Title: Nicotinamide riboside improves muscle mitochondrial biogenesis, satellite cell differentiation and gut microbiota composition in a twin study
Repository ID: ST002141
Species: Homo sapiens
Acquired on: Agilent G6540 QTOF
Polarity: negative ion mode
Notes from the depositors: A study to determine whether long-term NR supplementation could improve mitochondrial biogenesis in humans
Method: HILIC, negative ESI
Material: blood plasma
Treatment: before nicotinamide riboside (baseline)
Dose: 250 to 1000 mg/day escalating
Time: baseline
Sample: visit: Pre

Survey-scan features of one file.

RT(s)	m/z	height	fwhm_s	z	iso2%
81	548.997	1.0e3	34	-	-
81	634.998	1.0e3	29	-	-
81	717.001	9.5e2	13	-	-
81	224.996	7.9e2	22	-	-
81	512.999	1.0e3	28	-	-
81	510.999	9.9e2	25	-	-
81	616.998	8.7e2	32	-	-
81	448.993	8.1e2	6	-	-
81	297.000	8.1e2	4	-	-
81	893.004	8.0e2	31	-	-
81	272.997	7.9e2	9	-	-
81	553.003	7.9e2	9	-	-
82	314.992	1.0e3	18	-	-
82	663.007	9.8e2	18	-	-
82	238.995	8.8e2	6	-	-
82	1103.649	8.4e2	3	1	-
82	729.002	8.1e2	49	-	-
82	743.004	8.1e2	7	-	-
82	491.002	8.1e2	4	-	-
82	827.009	7.9e2	12	-	-
82	320.999	1.1e3	25	-	-
82	535.002	1.1e3	17	-	-
83	470.993	9.7e2	10	-	-
83	477.002	9.4e2	7	-	-
83	733.006	8.8e2	7	-	-
83	789.004	7.9e2	31	-	-
83	591.001	7.8e2	6	-	-
83	721.000	7.7e2	19	-	-
84	368.994	1.1e3	4	-	-
84	532.302	8.7e2	4	-	-
84	627.009	7.8e2	8	-	-
84	670.997	7.7e2	9	-	-
84	542.998	9.0e2	13	-	-
84	546.993	8.7e2	8	-	-
84	665.004	8.0e2	21	-	-
85	468.996	1.1e3	34	-	-
85	386.993	1.1e3	13	-	-
85	488.994	1.0e3	18	-	-
85	288.995	9.0e2	12	-	-
85	705.002	8.2e2	22	-	-
